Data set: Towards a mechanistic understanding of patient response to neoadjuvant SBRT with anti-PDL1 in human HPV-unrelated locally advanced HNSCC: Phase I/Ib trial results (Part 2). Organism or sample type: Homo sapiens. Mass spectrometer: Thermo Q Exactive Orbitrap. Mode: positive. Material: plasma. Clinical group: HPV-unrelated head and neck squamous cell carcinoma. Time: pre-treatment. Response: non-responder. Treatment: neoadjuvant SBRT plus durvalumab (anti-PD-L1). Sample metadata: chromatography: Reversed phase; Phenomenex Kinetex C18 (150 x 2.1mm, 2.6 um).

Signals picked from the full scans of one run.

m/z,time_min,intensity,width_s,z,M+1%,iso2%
766.536,2.97,2.8e3,9,-,-,-
797.527,2.97,2.2e3,14,-,-,-
796.076,2.97,2.1e3,5,-,-,-
834.653,2.97,1.9e3,6,-,-,-
164.143,2.97,1.4e3,7,-,-,-
240.232,2.97,1.3e3,4,-,-,-
752.523,2.97,1.2e3,5,-,-,-
561.412,2.98,6.0e3,4,1,37,-
539.430,2.98,4.0e3,4,-,-,-
91.006,2.98,3.1e3,9,-,-,-
842.522,2.98,1.8e3,7,-,-,-
151.123,2.98,1.7e3,4,-,-,-
81.045,2.98,1.2e5,3,1,4,-
140.082,2.98,8.8e4,2,-,-,-
99.055,2.98,4.0e4,3,-,-,-
98.071,2.98,2.3e4,2,-,-,-
163.098,2.98,2.1e4,3,-,-,-
71.060,2.98,1.4e4,4,-,-,-
136.087,2.98,1.3e4,4,-,-,-
521.419,2.98,1.0e4,3,1,45,-
120.056,2.98,8.6e3,3,-,-,-
110.071,2.98,7.5e3,3,-,-,-
100.039,2.98,7.0e3,4,-,-,-
149.082,2.98,5.7e3,4,-,-,-
112.519,2.98,2.3e3,7,-,-,-
115.095,2.98,1.7e3,10,-,-,-
193.108,2.98,1.6e3,3,-,-,-
86.060,2.98,1.5e3,2,-,-,-
179.093,2.99,2.7e4,2,-,-,-
152.082,2.99,6.8e3,3,-,-,-
132.056,2.99,4.2e3,9,-,-,-
133.063,2.99,2.7e3,5,-,-,-
863.513,2.99,2.3e3,6,-,-,-
890.539,2.99,1.8e3,4,-,-,-
230.140,2.99,1.3e3,4,-,-,-
130.050,2.99,9.3e2,5,-,-,-
105.953,3.00,3.6e4,6,-,-,-
701.558,3.00,1.6e4,18,1,42,-
756.553,3.00,1.2e4,15,-,-,-
838.509,3.00,5.5e3,5,-,-,-
366.336,3.00,4.7e3,5,-,-,-
526.377,3.00,4.1e3,14,-,-,-
452.394,3.00,3.5e3,5,-,-,-
258.980,3.00,2.4e3,17,-,-,-
771.069,3.00,2.1e3,5,-,-,-
84.057,3.01,1.3e4,6,-,-,-
94.065,3.01,6.0e3,2,-,-,-
216.923,3.01,1.8e3,13,-,-,-
717.589,3.01,1.7e3,5,-,-,-
185.988,3.01,1.7e3,8,-,-,-
793.591,3.01,1.6e3,5,-,-,-
285.334,3.01,1.5e3,8,-,-,-
227.015,3.01,1.4e3,4,-,-,-
104.107,3.02,7.7e3,4,-,-,-
244.190,3.02,5.1e3,9,-,-,-
209.153,3.02,1.6e3,3,-,-,-
781.615,3.02,1.3e3,5,-,-,-
469.388,3.03,1.7e4,2,1,24,-
491.370,3.03,3.2e3,4,-,-,-
181.930,3.03,2.1e3,21,-,-,-
195.993,3.03,1.4e3,9,-,-,-
563.428,3.04,5.2e3,2,-,-,-
628.499,3.04,4.6e3,2,-,-,-
794.060,3.04,2.8e3,10,-,-,-
162.907,3.04,2.1e3,7,-,-,-
791.574,3.04,1.7e3,5,-,-,-
458.353,3.04,1.6e3,3,-,-,-
167.999,3.04,1.5e3,4,-,-,-
584.472,3.04,6.3e3,3,-,-,-
540.446,3.05,6.9e3,3,1,49,-
774.540,3.05,2.9e3,12,-,-,-
807.068,3.05,2.1e3,4,-,-,-
781.052,3.05,1.9e3,8,-,-,-
144.138,3.05,1.5e3,19,-,-,-
79.990,3.06,9.0e3,3,-,-,-
148.993,3.06,4.4e3,5,-,-,-
112.896,3.06,4.2e3,3,-,-,-
106.951,3.06,2.0e3,4,-,-,-
174.090,3.06,1.7e3,5,-,-,-
122.978,3.06,9.5e2,4,-,-,-
102.091,3.07,6.5e4,59,-,-,-
102.066,3.07,2.8e4,48,-,-,-
104.107,3.07,1.9e4,2,-,-,-
179.093,3.07,1.3e4,2,-,-,-
138.906,3.07,8.1e3,4,-,-,-
163.098,3.07,8.1e3,2,-,-,-
136.087,3.07,7.8e3,4,-,-,-
163.001,3.07,4.8e3,4,-,-,-
152.082,3.07,3.4e3,4,-,-,-
112.519,3.07,3.2e3,4,-,-,-
501.375,3.07,3.2e3,2,-,-,-
90.091,3.07,2.5e3,10,-,-,-
98.919,3.07,2.3e3,10,-,-,-
148.935,3.07,2.3e3,10,-,-,-
196.865,3.07,2.1e3,6,-,-,-
85.067,3.07,1.9e3,11,-,-,-
784.077,3.07,1.8e3,8,-,-,-
733.557,3.07,1.8e3,8,-,-,-
195.087,3.07,1.4e3,4,-,-,-
185.007,3.07,1.0e3,4,-,-,-
